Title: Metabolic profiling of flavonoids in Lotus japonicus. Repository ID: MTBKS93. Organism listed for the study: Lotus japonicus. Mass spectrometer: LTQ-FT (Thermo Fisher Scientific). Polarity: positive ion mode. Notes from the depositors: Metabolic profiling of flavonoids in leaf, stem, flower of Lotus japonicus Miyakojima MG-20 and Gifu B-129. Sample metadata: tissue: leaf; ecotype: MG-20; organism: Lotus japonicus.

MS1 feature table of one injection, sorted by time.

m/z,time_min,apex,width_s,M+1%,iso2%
295.2684,7.74,9.7e4,6,8,-
250.2104,7.74,3.3e4,13,-,-
280.2493,7.75,1.7e4,29,-,-
322.2965,7.78,4.0e4,6,-,-
271.1890,7.83,7.1e4,8,-,-
378.0310,7.83,1.6e4,231,-,-
322.2965,7.88,4.2e4,11,-,-
436.3441,7.91,1.5e4,106,-,-
295.2684,7.93,9.3e4,15,-,-
672.1365,7.96,2.3e4,55,-,-
294.2613,7.98,3.3e4,15,-,-
1146.7621,7.98,2.5e4,144,-,-
253.2213,7.98,1.7e4,11,-,-
676.1317,8.01,1.5e4,53,-,-
271.1890,8.03,6.8e4,12,-,-
674.1341,8.03,3.1e4,57,-,-
250.2104,8.04,3.6e4,8,-,-
1147.7654,8.15,1.9e4,134,-,-
271.1890,8.22,7.4e4,13,-,-
271.1890,8.33,8.0e4,8,-,-
295.2684,8.35,7.7e4,10,-,-
250.2104,8.35,3.5e4,17,-,-
250.2104,8.43,3.3e4,10,10,-
271.1890,8.44,8.1e4,7,-,-
280.2493,8.46,1.6e4,26,-,-
366.2865,8.54,4.0e4,23,18,-
287.1629,8.56,1.8e4,5,-,-
271.1890,8.64,9.2e4,10,-,-
377.0430,8.64,5.4e4,241,-,-
295.2684,8.66,7.3e4,11,-,-
250.2104,8.67,3.3e4,10,-,-
295.2683,8.74,7.1e4,4,8,-
271.1890,8.82,9.9e4,12,-,-
250.2104,8.87,3.6e4,15,-,-
295.2684,8.88,7.4e4,18,-,-
322.2964,8.92,2.5e4,9,-,-
287.1630,8.92,2.2e4,12,-,-
322.2965,9.14,2.9e4,13,-,-
376.0339,9.16,1.6e4,32,-,-
295.2684,9.19,7.2e4,10,-,-
250.2104,9.26,3.5e4,7,-,-
251.0706,9.35,2.9e4,6,-,-
250.2104,9.37,3.2e4,4,-,-
610.2144,9.39,2.1e4,23,29,98
251.0706,9.40,3.8e4,3,8,-
295.2684,9.49,6.9e4,11,-,-
287.1630,9.49,2.9e4,7,-,-
267.2370,9.49,1.8e4,20,-,-
295.2684,9.65,6.8e4,11,-,-
810.4192,9.67,1.0e5,214,38,5
391.2859,9.67,2.2e4,334,-,-
267.2370,9.67,1.7e4,11,-,-
470.3591,9.73,2.7e4,157,-,-
295.2684,9.77,6.4e4,17,-,-
272.1924,9.83,1.8e4,15,-,-
250.2104,9.90,3.3e4,33,-,-
287.1630,9.96,2.9e4,17,-,-
250.2104,10.03,3.5e4,12,9,-
814.9923,10.08,1.5e4,36,-,-
295.2684,10.10,6.5e4,9,-,-
294.2611,10.10,2.2e4,9,-,-
338.1029,10.14,5.1e4,4,-,-
1123.6857,10.14,4.2e4,185,68,-
286.1507,10.14,1.9e4,4,-,-
664.1194,10.16,9.2e4,4,20,-
332.5632,10.16,3.1e4,5,26,-
320.1465,10.17,1.9e4,5,-,-
1118.7302,10.17,1.7e4,239,-,-
295.2684,10.27,6.5e4,9,9,-
308.0923,10.27,2.3e4,10,-,-
294.2612,10.27,2.2e4,9,-,-
272.1924,10.27,1.8e4,35,-,-
250.2103,10.29,3.3e4,15,-,-
287.1630,10.30,2.7e4,11,-,-
251.0705,10.30,1.8e4,4,-,-
251.0706,10.37,2.7e4,7,-,-
294.2611,10.38,2.1e4,7,-,-
295.2684,10.42,6.1e4,4,-,-
287.1631,10.45,2.8e4,21,-,-
469.3557,10.52,8.9e4,162,-,-
295.2684,10.53,7.2e4,9,-,-
480.9859,10.61,2.7e4,34,-,-
478.9886,10.61,2.3e4,23,23,-
814.9927,10.64,2.4e4,17,29,97
308.0224,10.64,2.1e4,3,-,-
376.0339,10.68,1.5e4,30,23,-
446.9769,10.74,1.0e5,67,13,56
453.2829,10.74,2.3e4,14,-,-
438.9826,10.76,8.2e4,67,-,-
807.0673,10.76,8.0e4,12,23,-
308.0226,10.76,7.8e4,19,-,-
437.9748,10.76,6.7e4,63,8,-
409.0212,10.76,6.2e4,68,-,-
643.0009,10.76,2.2e4,36,26,-
397.1107,10.76,2.2e4,39,-,-
631.0113,10.77,6.3e4,38,-,-
265.0928,10.84,7.4e4,6,-,-
489.0492,10.84,1.6e4,16,-,-
407.0384,10.87,2.1e4,13,20,-
786.1468,10.89,2.1e4,24,-,-
265.0929,10.90,8.3e4,10,10,-
769.1202,10.95,2.1e4,14,-,-
540.6152,10.99,1.7e4,26,-,-
604.0513,10.99,1.7e4,27,-,-
423.0191,11.01,6.3e4,36,-,-
692.0794,11.01,6.1e4,23,42,-
599.0611,11.01,5.8e4,6,21,-
404.5384,11.01,4.7e4,33,7,-
295.2685,11.01,4.4e4,9,8,-
791.0905,11.01,2.3e4,7,29,22
407.0324,11.01,1.9e4,20,-,-
788.0938,11.01,1.7e4,23,51,-
271.1891,11.03,5.1e4,7,-,-
266.2337,11.05,6.9e4,14,-,-
823.0401,11.05,2.4e4,35,30,-
252.2180,11.08,7.5e4,9,-,-
831.0346,11.09,1.9e4,33,-,-
308.0225,11.11,7.8e4,7,-,-
271.1890,11.11,6.6e4,5,-,-
621.0561,11.11,4.7e4,62,23,-
808.0706,11.11,2.2e4,46,27,-
450.9726,11.14,3.7e4,66,16,-
601.0499,11.14,2.3e4,39,-,-
252.2179,11.18,8.4e4,8,-,-
322.2965,11.18,3.1e4,71,-,-
250.2104,11.19,4.1e4,59,-,-
429.0275,11.19,2.4e4,49,-,-
615.0387,11.20,7.4e4,48,20,-
271.1891,11.24,8.3e4,8,-,-
308.0226,11.24,6.9e4,20,21,-
906.4350,11.27,1.6e4,44,87,-
816.9900,11.30,2.0e4,12,35,56
1123.6870,11.32,1.7e4,18,69,24
292.1337,11.33,1.7e4,19,-,-
480.9861,11.33,1.7e4,25,-,-
814.9930,11.33,1.7e4,13,-,-
252.2179,11.36,8.6e4,23,-,-
265.0928,11.45,2.9e4,8,-,-
596.5668,11.46,5.6e4,16,-,-
271.1891,11.48,6.1e4,5,-,-
786.1469,11.49,1.8e4,16,-,-
692.0795,11.51,4.0e4,16,50,-
831.0344,11.51,2.0e4,18,-,-
639.0055,11.53,6.7e4,22,17,51
385.0630,11.56,6.0e4,13,12,-
265.0929,11.56,3.6e4,14,-,-
407.0385,11.56,2.3e4,21,18,-
381.1343,11.56,2.1e4,14,19,-
604.0511,11.56,1.7e4,16,36,-
256.0438,11.56,1.6e4,24,-,-
500.5525,11.59,7.1e4,17,-,-
308.0226,11.59,5.0e4,13,-,-
322.2965,11.62,1.9e4,11,-,-
508.0847,11.66,4.7e4,10,37,-
604.0991,11.66,2.5e4,9,48,-
252.2179,11.67,7.6e4,5,-,-
412.0706,11.67,1.9e4,10,-,-
655.0734,11.69,2.1e4,9,-,-
378.0309,11.69,1.6e4,71,-,-
271.1891,11.70,8.1e4,7,-,-
322.2965,11.70,2.4e4,12,22,-
647.0792,11.70,1.6e4,9,27,-
397.1107,11.73,1.8e4,9,-,-
252.2179,11.75,8.3e4,44,16,-
453.2828,11.77,2.0e4,11,32,-
814.9926,11.77,2.0e4,15,39,101
272.1924,11.78,1.8e4,16,-,-
295.9755,11.82,1.6e4,14,-,-
267.2371,11.85,1.7e4,18,-,-
322.2964,11.88,2.0e4,6,-,-
287.1631,11.88,1.6e4,14,-,-
267.2370,11.91,1.9e4,43,-,-
295.2684,11.96,5.5e4,12,-,-
367.1361,11.99,4.2e4,7,15,-
352.1186,12.03,2.2e4,5,-,-
292.1336,12.09,2.2e4,4,-,-
332.0965,12.11,1.8e4,6,-,-
352.1186,12.16,8.8e4,10,12,5
292.1337,12.19,5.0e4,9,11,-
332.1352,12.20,3.0e4,4,-,-
610.2143,12.24,1.7e4,40,-,-
332.1353,12.27,5.8e4,7,17,-
250.2103,12.27,3.5e4,12,9,-
469.3557,12.28,5.8e4,43,32,-
322.2965,12.37,1.8e4,51,-,-
344.0901,12.40,2.3e4,13,-,-
295.2684,12.42,5.4e4,11,11,-
324.1038,12.43,7.1e4,6,-,-
324.1124,12.43,2.0e4,9,-,-
287.1630,12.43,1.9e4,55,-,-
317.0967,12.48,7.6e4,4,-,-
324.1038,12.48,6.7e4,9,-,-
324.1123,12.49,2.0e4,4,-,-
252.2179,12.52,6.5e4,7,-,-
295.1147,12.52,4.8e4,4,-,-
333.0708,12.54,3.3e4,5,-,-
333.0619,12.57,3.3e4,9,-,-
252.2179,12.60,6.2e4,6,-,-
250.2104,12.62,3.6e4,24,-,-
252.2179,12.70,6.6e4,14,15,-
322.0992,12.74,1.8e4,6,-,-
507.1092,12.79,2.8e4,11,-,-
665.1917,12.79,1.6e4,9,-,-
333.0708,12.81,5.0e4,6,-,-
531.0758,12.81,2.8e4,10,-,-
681.1571,12.81,2.4e4,6,-,-
321.6073,12.81,1.6e4,8,-,-
528.2609,12.82,2.4e4,7,-,-
654.1633,12.82,2.3e4,11,-,-
321.6055,12.82,2.1e4,7,-,-
523.0810,12.82,1.7e4,10,-,-
970.9700,12.82,1.7e4,9,-,-
705.1235,12.82,1.6e4,7,-,-
533.0729,12.82,1.5e4,10,-,-
570.3084,12.84,4.4e4,9,-,-
523.0938,12.84,4.1e4,13,-,-
496.0883,12.85,2.9e4,9,-,-
491.1441,12.85,2.5e4,14,-,-
486.1333,12.85,1.6e4,11,-,-
525.0908,12.87,4.6e4,14,19,28
340.1729,12.87,1.7e4,12,-,-
333.0619,12.88,5.7e4,13,-,-
357.0286,12.88,4.8e4,11,-,-
756.3377,12.88,3.7e4,15,35,-
359.0255,12.88,3.2e4,10,-,-
380.1679,12.88,2.8e4,8,-,-
361.0243,12.88,2.2e4,11,-,-
339.0793,12.88,2.2e4,11,-,-
506.0794,12.88,1.5e4,7,-,-
349.0343,12.90,4.4e4,13,-,-
504.0826,12.90,2.8e4,9,-,-
382.2354,12.90,1.9e4,13,-,-
466.1269,12.90,1.8e4,8,-,-
495.0804,12.90,1.8e4,11,-,-
570.1563,12.90,1.6e4,10,-,-
319.0730,12.90,1.5e4,12,-,-
380.3022,12.94,7.7e4,10,-,-
252.2180,12.94,5.7e4,8,-,-
368.1468,12.98,2.2e4,8,-,-
250.2103,13.01,3.5e4,4,-,-
250.2104,13.06,3.1e4,13,-,-
380.2960,13.07,2.4e4,8,-,-
382.2089,13.10,1.9e4,7,-,-
322.2965,13.10,1.6e4,7,-,-
612.2117,13.12,3.2e4,50,34,35
394.1838,13.12,1.8e4,8,-,-
294.2287,13.14,2.2e4,11,-,-
329.2813,13.14,2.1e4,11,17,-
522.3816,13.14,1.8e4,10,35,-
610.2147,13.15,3.5e4,50,-,-
428.2147,13.17,1.6e4,9,-,-
367.1364,13.20,5.9e4,8,14,-
289.0906,13.20,2.5e4,5,-,-
271.1891,13.22,8.0e4,5,-,-
398.2039,13.22,6.0e4,8,17,-
814.9932,13.23,5.3e4,11,-,-
816.9898,13.23,4.7e4,30,-,-
284.1351,13.23,1.7e4,5,-,-
252.2180,13.25,6.2e4,12,-,-
289.0906,13.25,3.8e4,4,-,-
812.9959,13.25,2.4e4,11,31,-
376.0341,13.25,1.8e4,85,-,-
250.2104,13.30,3.7e4,13,-,-
458.2254,13.30,2.0e4,17,-,-
344.1566,13.31,3.6e4,9,12,-
252.2179,13.33,6.9e4,6,-,-
349.1120,13.33,3.7e4,9,10,-
304.1516,13.34,1.8e4,8,-,-
321.0410,13.38,2.6e4,18,-,-
252.2179,13.39,6.6e4,10,-,-
367.1049,13.39,2.2e4,10,-,-
285.5815,13.41,3.7e4,7,24,-
362.1495,13.41,2.1e4,10,-,-
314.1458,13.42,2.7e4,5,-,-
377.0430,13.44,5.3e4,148,-,-
250.2104,13.44,3.7e4,8,-,-
335.0300,13.44,2.6e4,33,12,-
319.1013,13.44,2.6e4,9,-,-
349.9945,13.45,4.7e4,12,13,-
316.0564,13.45,4.3e4,6,-,-
404.0192,13.45,1.8e4,12,-,-
469.0791,13.45,1.6e4,12,-,-
321.0410,13.47,3.6e4,12,14,-
489.0854,13.47,2.9e4,11,-,-
631.1063,13.47,1.6e4,12,-,-
817.9936,13.47,1.6e4,14,-,-
815.9964,13.47,1.6e4,27,-,-
818.9870,13.49,2.8e4,27,34,-
341.0473,13.49,2.4e4,16,-,-
392.0291,13.50,4.4e4,14,-,-
400.0234,13.50,4.3e4,14,15,61
351.0023,13.50,4.1e4,14,13,-
329.0977,13.50,2.5e4,8,31,-
1146.7626,13.52,2.4e4,56,-,-
358.9966,13.52,1.8e4,14,-,-
378.0309,13.52,1.7e4,192,-,-
540.6149,13.55,2.0e4,23,-,-
710.1110,13.55,1.6e4,23,30,-
252.2179,13.58,7.4e4,5,-,-
539.1607,13.61,1.7e4,16,-,-
322.2965,13.63,2.2e4,39,-,-
537.1452,13.68,1.7e4,33,-,-
250.2104,13.69,4.0e4,25,-,-
532.1897,13.69,1.9e4,32,-,-
393.0358,13.76,3.3e4,9,-,-
316.0353,13.76,1.9e4,11,-,-
252.2179,13.78,7.5e4,15,-,-
814.9929,13.86,6.6e4,11,30,97
818.9871,13.87,3.7e4,11,32,32
812.9955,13.87,2.5e4,11,-,-
480.9859,13.87,2.4e4,50,-,-
382.2089,13.90,2.1e4,10,-,-
295.2685,13.94,4.9e4,11,-,-
250.2103,13.94,3.3e4,5,-,-
252.2179,13.95,6.9e4,8,-,-
267.2370,13.95,2.0e4,17,-,-
287.1630,13.98,1.6e4,7,-,-
314.0924,14.00,1.8e4,8,39,-
273.0955,14.02,2.3e4,12,-,-
250.2104,14.05,3.7e4,5,8,-
272.1924,14.07,2.3e4,28,-,-
268.1401,14.08,1.9e4,12,-,-
273.0955,14.10,4.1e4,8,11,-
432.1883,14.11,4.4e4,8,20,5
295.2684,14.13,5.4e4,4,-,-
434.2039,14.13,5.0e4,7,19,-
430.2818,14.13,1.8e4,10,-,-
253.1292,14.13,1.8e4,8,-,-
275.1112,14.15,3.8e4,8,-,-
270.1558,14.15,2.5e4,8,12,-
272.1924,14.15,2.4e4,20,-,-
287.1630,14.18,1.6e4,59,22,-
250.2103,14.19,3.8e4,10,-,-
294.2607,14.23,1.7e4,9,-,-
376.0339,14.24,1.7e4,64,22,-
649.2216,14.31,1.6e4,17,33,-
250.2103,14.37,3.7e4,19,-,-
267.2369,14.39,2.2e4,10,-,-
269.1083,14.44,8.6e4,3,11,-
516.3049,14.48,5.0e4,7,19,-
295.2684,14.52,5.3e4,7,12,-
322.2964,14.52,1.9e4,17,-,-
294.2609,14.55,1.6e4,7,-,-
267.2370,14.58,2.3e4,19,-,-
649.2214,14.60,1.6e4,8,-,-
273.0955,14.79,1.9e4,15,-,-
295.2684,14.80,5.8e4,15,-,-
321.6017,14.82,1.7e4,5,-,-
496.1253,14.83,3.6e4,11,18,-
252.2179,14.88,8.0e4,60,-,-
321.6017,14.90,3.4e4,6,-,-
273.0955,14.95,2.1e4,32,-,-
322.0980,14.95,2.1e4,11,-,-
268.1401,14.96,1.6e4,38,-,-
287.1630,14.98,1.5e4,17,-,-
321.6017,15.00,6.0e4,6,-,-
272.1927,15.04,2.1e4,7,-,-
250.2103,15.09,4.0e4,28,11,-
321.0956,15.09,2.5e4,6,-,-
267.2370,15.11,2.5e4,18,-,-
275.1112,15.14,6.1e4,8,10,-
295.2684,15.15,6.1e4,22,9,-
322.0981,15.15,4.7e4,10,-,-
270.1558,15.15,4.4e4,8,12,-
253.1291,15.15,2.5e4,8,-,-
527.2333,15.15,1.8e4,6,-,-
525.2176,15.15,1.5e4,8,-,-
447.1612,15.17,8.5e4,11,33,-
284.1000,15.17,3.5e4,5,-,-
505.2512,15.17,2.0e4,5,-,-
267.2369,15.20,2.3e4,7,-,-
336.1237,15.23,1.6e4,8,-,-
295.2684,15.26,6.5e4,10,-,-
269.0891,15.26,2.9e4,8,-,-
320.5991,15.26,1.8e4,6,-,-
320.5967,15.26,1.8e4,8,-,-
446.1533,15.28,3.7e4,9,39,-
267.0985,15.28,3.5e4,4,-,-
320.5977,15.28,1.8e4,7,-,-
445.2001,15.28,1.8e4,8,-,-
340.0736,15.28,1.6e4,7,-,-
459.1613,15.28,1.6e4,7,-,-
663.1755,15.29,1.8e4,15,-,-
272.1924,15.31,2.8e4,12,-,-
387.0487,15.31,2.0e4,8,-,-
453.1611,15.31,1.7e4,8,-,-
252.2179,15.33,8.3e4,21,-,-
285.1034,15.33,1.6e4,7,-,-
383.1464,15.36,5.4e4,9,18,-
272.1924,15.44,2.6e4,8,-,-
250.2103,15.46,3.6e4,4,-,-
295.2684,15.47,6.1e4,5,-,-
294.2611,15.47,2.3e4,25,-,-
267.2370,15.52,2.4e4,17,-,-
277.0929,15.57,3.4e4,6,-,-
295.2684,15.60,6.4e4,13,-,-
376.0339,15.60,1.6e4,21,-,-
400.1481,15.60,1.5e4,6,-,-
299.0749,15.61,9.1e4,5,-,-
267.2370,15.63,2.4e4,34,-,-
